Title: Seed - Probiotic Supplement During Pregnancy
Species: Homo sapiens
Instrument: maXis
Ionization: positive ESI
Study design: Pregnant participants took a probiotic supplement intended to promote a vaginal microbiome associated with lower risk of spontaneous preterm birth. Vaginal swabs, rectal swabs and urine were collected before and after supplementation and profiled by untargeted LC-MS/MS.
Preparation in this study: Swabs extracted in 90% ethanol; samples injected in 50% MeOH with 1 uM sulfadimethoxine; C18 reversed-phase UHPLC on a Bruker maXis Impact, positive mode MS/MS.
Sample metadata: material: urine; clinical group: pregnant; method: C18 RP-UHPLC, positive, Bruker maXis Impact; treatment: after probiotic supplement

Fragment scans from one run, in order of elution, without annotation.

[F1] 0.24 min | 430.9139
#mz  rel. int. %
96.922  9
112.894  16
114.893  20
136.048  100
137.051  8
158.029  68
159.033  8
164.928  34
180.901  36
191.037  13
196.875  37
200.041  51
202.888  9
365.103  18

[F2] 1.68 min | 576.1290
#mz  rel. int. %
174.022  31
192.033  44
210.043  37
218.013  88
236.023  100
254.034  98
272.044  19
309.090  20
327.102  40
345.112  22
397.070  96
398.073  25
415.081  84
416.085  18

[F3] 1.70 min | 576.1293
#mz  rel. int. %
174.023  34
192.033  51
210.043  40
218.012  74
236.023  100
254.034  90
272.044  18
309.090  17
327.102  35
345.112  21
397.070  89
398.075  18
415.081  79
416.084  17

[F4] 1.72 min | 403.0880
#mz  rel. int. %
105.034  23
214.036  3
224.030  100
225.033  13
282.075  4
295.102  9
339.097  3
344.069  2

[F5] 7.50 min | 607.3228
#mz  rel. int. %
605.307  5
607.323  100

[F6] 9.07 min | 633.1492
#mz  rel. int. %
268.814  1
301.057  1
357.067  2
358.077  2
633.151  100

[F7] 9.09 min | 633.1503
#mz  rel. int. %
223.062  1
225.045  1
283.264  1
284.812  1
343.013  1
356.078  1
357.068  2
633.149  100

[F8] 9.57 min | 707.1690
#mz  rel. int. %
707.168  100

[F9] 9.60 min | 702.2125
#mz  rel. int. %
149.046  72
223.062  45
268.822  47
299.057  100
355.065  97
357.066  41
359.038  44
371.101  74
644.001  84

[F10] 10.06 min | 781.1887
#mz  rel. int. %
223.065  3
281.050  1
286.005  1
299.066  2
300.065  2
343.020  1
355.072  3
356.071  3
357.071  5
358.069  1
373.094  2
429.088  1
431.079  1
781.188  100

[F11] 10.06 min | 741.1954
#mz  rel. int. %
147.066  31
149.044  35
167.056  29
221.082  25
225.042  29
239.094  29
281.050  60
299.061  100
300.063  28
341.018  36
355.068  21
359.026  50
360.028  20
415.038  37

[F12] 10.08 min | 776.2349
#mz  rel. int. %
223.063  40
267.003  20
281.051  27
285.010  18
299.060  22
300.062  15
355.072  100
356.073  38
357.068  28
359.028  28
371.101  38
373.098  12
415.031  13
429.086  27

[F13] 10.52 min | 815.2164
#mz  rel. int. %
147.064  17
149.044  16
167.055  15
221.083  18
239.096  33
281.051  42
285.007  31
299.062  47
300.065  15
355.070  100
356.069  39
357.065  18
359.028  15
415.036  15

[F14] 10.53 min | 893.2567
#mz  rel. int. %
223.064  19
239.095  11
281.050  15
285.009  13
299.062  29
341.019  12
355.070  100
356.072  38
357.069  27
359.029  29
371.101  33
372.104  11
429.088  32
445.118  13

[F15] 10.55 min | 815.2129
#mz  rel. int. %
147.066  14
149.044  25
167.053  14
221.082  25
239.094  50
281.052  31
285.011  18
299.063  42
300.062  16
355.069  100
356.070  19
357.067  29
359.029  19
415.036  16

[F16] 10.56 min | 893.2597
#mz  rel. int. %
149.044  12
223.065  17
239.094  15
281.051  16
285.009  17
299.061  30
341.017  14
355.069  100
356.070  37
357.069  18
359.027  27
360.030  13
371.100  34
429.087  22
